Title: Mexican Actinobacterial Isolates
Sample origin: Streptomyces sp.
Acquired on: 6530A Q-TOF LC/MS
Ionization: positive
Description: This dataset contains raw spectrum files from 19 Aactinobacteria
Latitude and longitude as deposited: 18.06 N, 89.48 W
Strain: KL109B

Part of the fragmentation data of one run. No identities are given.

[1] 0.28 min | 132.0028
Strong (>25%): [90.9059]
Medium (5-25%): [99.9197; 113.9596]

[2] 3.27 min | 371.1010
Strong (>25%): [250.9592; 266.9991]
Medium (5-25%): [73.0455; 237.2397; 339.0206]
Weak (<5%): [281.0454]

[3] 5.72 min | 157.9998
Strong (>25%): [116.9767]
Medium (5-25%): [63.1595; 75.2038; 84.9448; 135.0852]

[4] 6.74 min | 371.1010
Strong (>25%): [73.0472; 219.0323; 266.9919]
Medium (5-25%): [283.7540; 356.6875]
Weak (<5%): [72.9216]

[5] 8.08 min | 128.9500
Strong (>25%): [88.9318; 92.8976; 96.9577]
Medium (5-25%): [55.9299; 66.0235; 97.0050]

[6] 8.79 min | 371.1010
Strong (>25%): [73.0447; 196.9645; 266.9980]
Medium (5-25%): [267.2692]
Weak (<5%): [64.0462]

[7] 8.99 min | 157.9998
Strong (>25%): [72.9878]
Medium (5-25%): [69.4159; 116.9777]

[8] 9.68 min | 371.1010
Strong (>25%): [73.0488]
Medium (5-25%): [252.8295; 257.1598; 267.0145]

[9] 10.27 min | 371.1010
Strong (>25%): [219.8297; 266.9857]
Medium (5-25%): [64.1476; 250.9807]

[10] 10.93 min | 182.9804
Strong (>25%): [97.9707; 119.0908]
Medium (5-25%): [102.8491]

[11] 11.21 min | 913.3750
Strong (>25%): [97.0258; 99.0439; 111.0466; 177.0700]
Medium (5-25%): [113.0632; 127.0402; 129.0551]

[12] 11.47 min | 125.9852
Strong (>25%): [84.9601]
Medium (5-25%): [70.1051; 107.5795]

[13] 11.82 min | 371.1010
Strong (>25%): [73.0464; 101.0575; 266.9889]
Medium (5-25%): [204.8411]

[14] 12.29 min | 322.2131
Strong (>25%): [159.0591; 216.1198; 245.8297]

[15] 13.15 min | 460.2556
Strong (>25%): [102.0910]
Medium (5-25%): [123.1106; 128.1083; 140.1102; 159.0588; 191.1028; 270.8966]
Weak (<5%): [62.0569; 101.9159; 103.0074; 145.0498]

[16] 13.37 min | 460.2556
Strong (>25%): [102.0904]
Medium (5-25%): [72.0780; 145.0404]
Weak (<5%): [174.1115]

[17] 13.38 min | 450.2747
Strong (>25%): [127.0322; 186.1014; 287.0482; 406.3011]
Medium (5-25%): [203.1684; 328.8314]

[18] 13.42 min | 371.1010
Strong (>25%): [73.0460]
Medium (5-25%): [250.9594; 266.9881]
Weak (<5%): [281.0453]

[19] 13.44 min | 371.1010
Strong (>25%): [73.0367; 266.9972]
Medium (5-25%): [139.9859; 250.9697; 251.0331; 311.8440]

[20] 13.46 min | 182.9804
Strong (>25%): [97.9692; 112.0426]
Medium (5-25%): [137.1252; 137.8442]

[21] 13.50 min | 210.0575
Strong (>25%): [210.0583]
Medium (5-25%): [57.0321; 73.0059]
Weak (<5%): [120.0380]

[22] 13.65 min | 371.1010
Strong (>25%): [73.0442]
Medium (5-25%): [123.0802; 216.8308; 268.9719]

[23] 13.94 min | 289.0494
Strong (>25%): [255.0520; 289.0485]
Medium (5-25%): [134.0619; 137.0238; 153.0444; 212.0613]

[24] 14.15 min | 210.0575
Strong (>25%): [57.0324; 73.0074; 91.0186; 120.0436; 210.0538]
Medium (5-25%): [178.0355]

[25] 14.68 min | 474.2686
Strong (>25%): [99.0490; 123.1167; 159.0625; 176.0885; 216.1189]
Medium (5-25%): [189.0173]

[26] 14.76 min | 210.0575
Strong (>25%): [57.0293; 120.0468; 137.0042; 175.0499]
Medium (5-25%): [69.0714; 81.0762]

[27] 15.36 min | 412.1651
Strong (>25%): [182.0483; 248.0914; 266.0982]
Weak (<5%): [267.0299]

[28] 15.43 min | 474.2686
Strong (>25%): [81.0658; 84.0836; 123.1116; 260.1559]
Medium (5-25%): [146.1219; 283.8965]
Weak (<5%): [278.2747]

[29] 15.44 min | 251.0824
Strong (>25%): [233.0726]
Medium (5-25%): [56.0500; 251.0860]

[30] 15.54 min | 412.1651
Strong (>25%): [182.0494; 266.1048]
Medium (5-25%): [231.0657; 248.1162]
Weak (<5%): [97.0269; 129.0590; 183.0474; 330.9978]

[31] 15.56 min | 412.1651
Strong (>25%): [182.0503; 248.0959; 266.1106]
Medium (5-25%): [57.0672; 165.0209; 205.0554; 294.0738]
Weak (<5%): [134.0456; 181.0496; 231.0671; 251.0603; 266.2485; 268.0726]

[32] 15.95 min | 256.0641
Strong (>25%): [80.9997; 121.0254; 177.0748; 192.0643; 256.0618]
Medium (5-25%): [57.0387; 120.0383]
Weak (<5%): [146.0638]

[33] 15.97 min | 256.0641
Strong (>25%): [80.9996; 121.0276; 136.0347; 146.0558; 192.0571; 256.0613]
Medium (5-25%): [120.0451; 158.0631; 159.0440; 176.0631; 177.0670]
Weak (<5%): [176.9957]

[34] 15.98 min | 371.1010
Strong (>25%): [145.0483; 266.9963]
Medium (5-25%): [136.0089; 281.0531]

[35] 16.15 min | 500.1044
Strong (>25%): [102.0374; 150.0563; 181.0950]
Medium (5-25%): [243.0305]
Weak (<5%): [350.9657]

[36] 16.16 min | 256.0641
Strong (>25%): [146.0565; 192.0659; 256.0667]
Medium (5-25%): [62.9879; 75.0246; 81.9201; 120.0396; 121.0217; 162.0605; 176.0729]
Weak (<5%): [57.0564; 137.0983]

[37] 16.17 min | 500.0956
Strong (>25%): [102.0372; 150.0521; 385.1499]
Weak (<5%): [456.0573]

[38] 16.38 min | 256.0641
Strong (>25%): [69.0663; 81.0004; 120.0420; 121.0264; 133.0595; 195.9232; 256.0620]
Medium (5-25%): [56.0515; 91.9967; 159.0665; 176.0647]
Weak (<5%): [160.1201; 192.0618]

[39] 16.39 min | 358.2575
Strong (>25%): [102.0892; 123.1115; 217.1592]
Medium (5-25%): [101.0325; 254.2161]

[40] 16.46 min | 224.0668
Strong (>25%): [137.9649; 178.0253]
Medium (5-25%): [65.0329; 122.0303]

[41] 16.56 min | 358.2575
Strong (>25%): [62.0608; 102.0888]
Medium (5-25%): [81.0683; 123.1190; 128.1053; 358.2538]
Weak (<5%): [105.1027; 157.0872]

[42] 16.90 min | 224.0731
Strong (>25%): [61.0101; 87.0249; 120.0445; 224.0726]

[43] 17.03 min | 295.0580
Strong (>25%): [158.0136; 178.0298; 190.0312; 193.0390]
Medium (5-25%): [116.9856; 137.0031; 158.1141; 204.0287; 246.0791; 249.0568; 267.0814; 267.1121]
Weak (<5%): [204.0547]

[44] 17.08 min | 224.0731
Strong (>25%): [87.0241; 105.0342; 206.0092; 224.0744]
Medium (5-25%): [58.9953; 61.0088; 97.9640; 120.0469; 137.9585; 205.1914]
Weak (<5%): [156.8889]

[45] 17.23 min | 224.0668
Strong (>25%): [61.0092; 70.9932; 87.0262; 109.0278; 206.0214]
Medium (5-25%): [58.0616; 71.0459; 120.0380]

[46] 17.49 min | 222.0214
Strong (>25%): [176.0138; 204.0077]
Medium (5-25%): [119.0318; 162.0458; 194.0240]
Weak (<5%): [121.0301]

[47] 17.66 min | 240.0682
Strong (>25%): [137.0047; 194.0265; 199.0565]
Weak (<5%): [192.0444]

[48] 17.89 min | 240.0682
Strong (>25%): [88.9987; 137.0027; 196.1092]
Medium (5-25%): [190.0336]

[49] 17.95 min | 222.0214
Strong (>25%): [56.9801; 204.0154]
Medium (5-25%): [176.0220; 194.0222]
Weak (<5%): [69.9046]

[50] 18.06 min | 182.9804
Strong (>25%): [97.9698]
Medium (5-25%): [57.0642; 96.9346; 105.0340]

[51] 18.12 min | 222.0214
Strong (>25%): [105.0629; 203.1713; 204.0066]
Medium (5-25%): [95.0842; 107.0820; 177.1632; 181.0180; 204.1149]

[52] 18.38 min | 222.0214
Strong (>25%): [93.0671; 135.9913; 148.1186; 204.0060]
Medium (5-25%): [95.0790; 108.8607; 161.1225]

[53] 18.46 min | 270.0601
Strong (>25%): [83.0885; 206.0790]

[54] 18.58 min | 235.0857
Strong (>25%): [235.0860]
Medium (5-25%): [145.0997; 218.0250]

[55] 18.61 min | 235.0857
Strong (>25%): [217.1798; 235.0838]

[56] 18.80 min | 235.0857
Strong (>25%): [99.0724; 123.1119; 149.1288]
Medium (5-25%): [205.0703]

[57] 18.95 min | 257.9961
Strong (>25%): [139.9215; 239.9871]
Medium (5-25%): [83.0465]
Weak (<5%): [140.0004; 241.2753]

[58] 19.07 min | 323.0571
Strong (>25%): [249.0507; 305.0420]
Medium (5-25%): [118.9868; 307.1773]
Weak (<5%): [233.9409; 249.1043]

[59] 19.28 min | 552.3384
Strong (>25%): [89.0571; 93.0712; 121.0662]
Medium (5-25%): [119.0419]

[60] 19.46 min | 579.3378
Strong (>25%): [89.0579; 121.0641; 125.1004]
Medium (5-25%): [77.0401; 93.0692; 133.0863; 175.1060; 300.1407; 450.7123]
Weak (<5%): [121.9797]
